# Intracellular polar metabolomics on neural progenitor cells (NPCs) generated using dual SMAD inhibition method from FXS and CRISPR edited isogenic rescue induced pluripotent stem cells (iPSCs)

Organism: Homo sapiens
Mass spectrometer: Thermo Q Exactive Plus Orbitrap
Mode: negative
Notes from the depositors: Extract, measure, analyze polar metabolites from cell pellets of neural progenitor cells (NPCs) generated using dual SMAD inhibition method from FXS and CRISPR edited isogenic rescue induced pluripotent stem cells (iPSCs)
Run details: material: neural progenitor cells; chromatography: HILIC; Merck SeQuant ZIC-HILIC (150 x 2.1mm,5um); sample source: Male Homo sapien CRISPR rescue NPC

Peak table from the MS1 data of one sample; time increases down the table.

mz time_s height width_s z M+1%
106.043 297 7.3e4 6 - -
154.050 297 7.2e4 23 - -
122.054 297 7.1e4 14 - -
406.903 298 1.1e5 49 - -
310.902 299 5.4e5 27 - -
234.921 299 2.0e5 27 - -
74.992 299 1.2e5 20 - -
152.001 301 3.6e5 33 - -
154.983 301 2.1e5 113 - -
370.869 301 1.6e5 26 - -
294.888 301 1.3e5 26 - -
98.035 301 1.3e5 44 - -
84.019 301 1.2e5 10 - -
220.101 301 1.1e5 4 - -
108.032 301 8.7e4 16 - -
136.990 301 8.5e4 43 - -
106.048 301 8.0e4 13 - -
158.054 301 7.5e4 17 - -
157.086 302 1.1e5 19 - -
175.024 302 9.6e4 29 - -
149.071 302 7.1e4 42 - -
115.002 304 7.0e5 90 - -
192.087 304 6.9e5 36 - -
139.006 304 2.1e5 158 - -
170.046 304 1.2e5 11 - -
94.982 304 1.2e5 7 - -
172.051 304 1.1e5 14 - -
180.077 304 1.0e5 20 - -
97.003 304 9.9e4 27 - -
149.035 304 9.3e4 34 - -
139.974 304 9.0e4 17 - -
149.054 304 8.1e4 13 - -
155.045 304 7.7e4 17 - -
124.006 304 7.5e4 17 - -
116.034 305 6.0e5 16 - -
170.996 305 5.6e5 162 - -
293.891 305 1.7e5 27 - -
90.970 305 1.5e5 64 - -
412.004 305 1.4e5 11 1 14
72.992 305 1.1e5 63 - -
70.028 305 7.3e4 10 - -
167.034 305 7.0e4 14 - -
174.954 307 6.3e5 32 - -
96.976 307 6.1e5 56 - -
199.037 307 5.1e5 13 - -
155.946 307 4.0e5 30 - -
233.924 307 3.4e5 26 - -
156.943 307 2.7e5 32 - -
89.026 307 1.9e5 6 - -
288.986 307 1.8e5 9 - -
162.022 307 1.7e5 13 - -
286.912 307 1.6e5 27 - -
311.902 307 1.1e5 26 - -
88.996 307 1.1e5 6 - -
312.899 307 1.0e5 26 - -
121.003 307 7.8e4 44 - -
131.035 308 6.3e5 6 - -
270.976 308 2.9e5 9 - -
334.027 308 9.6e4 13 - -
139.039 308 9.1e4 49 - -
288.909 308 8.9e4 24 - -
154.050 308 7.6e4 13 - -
157.013 308 7.2e4 10 - -
189.041 308 6.9e4 14 - -
194.939 309 2.3e5 29 - -
105.018 309 1.4e5 223 - -
100.984 309 1.1e5 52 - -
91.039 309 9.4e4 17 - -
103.002 309 8.8e4 9 - -
186.045 309 8.0e4 11 - -
165.018 309 7.3e4 14 - -
251.071 310 1.6e5 10 - -
146.045 311 4.1e5 14 - -
187.041 311 3.7e5 11 - -
221.012 311 1.0e5 9 - -
336.899 311 9.4e4 40 - -
80.964 312 7.3e5 6 - -
87.007 312 6.3e5 47 - -
89.029 312 1.3e5 13 - -
304.053 314 8.0e4 10 - -
103.039 315 2.9e5 59 - -
89.050 315 1.2e5 14 - -
134.972 315 9.9e4 39 - -
89.016 315 9.9e4 17 - -
89.030 315 9.8e4 6 - -
94.992 315 9.1e4 23 - -
295.920 315 8.4e4 10 - -
89.020 317 1.7e5 6 - -
314.931 317 1.3e5 11 1 10
391.909 317 2.2e5 10 - -
315.928 318 9.0e4 11 - -
187.073 318 7.7e4 13 - -
122.043 318 7.1e4 11 - -
76.003 319 2.4e5 9 - -
162.939 319 8.9e4 7 - -
172.070 319 8.1e4 19 - -
104.024 319 8.0e4 16 - -
89.013 321 1.9e5 17 - -
158.035 321 1.8e5 13 - -
147.030 321 1.5e5 17 - -
182.046 321 1.3e5 14 - -
95.012 321 1.2e5 24 - -
218.068 321 1.1e5 10 - -
115.029 321 1.0e5 11 - -
117.045 321 9.8e4 17 - -
172.051 321 9.7e4 16 - -
180.077 321 9.3e4 13 - -
95.060 321 9.3e4 13 - -
137.046 321 9.2e4 13 - -
170.046 321 9.0e4 19 - -
108.032 321 8.4e4 10 - -
149.054 321 7.9e4 17 - -
122.054 321 7.7e4 10 - -
165.041 321 7.5e4 14 - -
106.048 321 7.4e4 10 - -
197.082 321 7.4e4 14 - -
138.055 321 7.2e4 23 - -
322.069 321 4.1e5 10 1 8
236.953 322 9.5e4 10 - -
114.935 322 8.0e4 17 - -
103.002 322 7.1e4 16 - -
489.034 323 5.8e5 6 1 20
567.012 323 1.1e5 6 - -
209.948 324 4.7e5 7 1 13
171.077 324 7.1e4 6 - -
338.043 325 1.3e5 7 - -
165.066 327 9.9e4 34 - -
419.043 327 8.9e4 6 - -
91.039 327 8.0e4 9 - -
268.095 327 8.1e4 8 - -
227.068 327 6.8e4 4 - -
196.072 328 1.6e5 11 - -
504.188 328 9.3e4 11 - -
165.018 329 7.3e4 9 - -
456.202 330 7.3e4 25 - -
79.956 331 2.3e5 6 - -
79.953 331 2.0e5 7 - -
157.086 331 1.0e5 19 - -
154.050 331 7.4e4 10 - -
96.976 332 7.1e5 13 - -
513.146 332 4.8e5 24 - -
237.068 332 4.5e5 13 - -
94.981 332 3.3e5 6 - -
237.118 332 2.9e5 10 - -
95.012 332 9.6e4 8 - -
93.970 332 9.1e4 7 - -
94.992 332 7.5e4 10 - -
237.206 333 4.9e5 13 - -
237.071 333 4.5e5 17 - -
237.114 333 3.4e5 8 - -
237.051 333 3.0e5 4 - -
249.089 333 8.0e4 5 - -
182.046 334 7.7e4 7 - -
237.211 334 3.4e5 16 - -
337.017 334 1.0e5 17 - -
110.035 335 7.4e5 6 - -
235.076 335 7.4e5 7 - -
108.019 335 7.3e5 6 - -
86.023 335 6.0e5 4 - -
85.028 335 4.9e5 11 - -
120.065 335 4.4e5 14 - -
116.024 335 3.9e5 6 - -
94.003 335 3.4e5 4 - -
119.024 335 3.0e5 4 - -
111.055 335 2.9e5 6 - -
79.956 335 2.9e5 27 - -
448.179 335 2.9e5 27 - -
277.071 335 2.6e5 20 - -
113.034 335 2.5e5 4 - -
166.061 335 2.0e5 4 - -
383.113 335 1.9e5 8 - -
140.045 335 1.9e5 4 - -
251.070 335 1.8e5 13 - -
117.020 335 1.5e5 4 - -
188.093 335 1.5e5 7 - -
158.054 335 1.4e5 4 - -
251.105 335 1.2e5 14 - -
224.094 335 1.2e5 8 - -
100.003 335 1.1e5 6 - -
275.048 335 1.8e5 24 - -
293.049 335 1.1e5 17 - -
240.084 335 9.7e4 17 - -
267.073 335 8.3e4 6 - -
80.964 337 7.1e5 11 - -
434.171 337 1.2e5 14 - -
449.183 337 9.2e4 14 - -
155.009 338 1.0e5 10 - -
499.168 338 1.5e5 31 - -
514.149 338 1.1e5 23 - -
126.904 339 1.3e5 17 - -
260.077 339 1.2e5 21 - -
237.140 339 1.0e5 8 - -
515.143 339 8.7e4 27 - -
401.161 340 1.1e5 13 - -
253.085 340 9.6e4 8 - -
446.127 341 1.6e5 12 - -
149.035 342 1.1e5 6 - -
109.028 342 1.1e5 106 - -
98.035 342 8.0e4 14 - -
222.078 342 7.3e4 8 - -
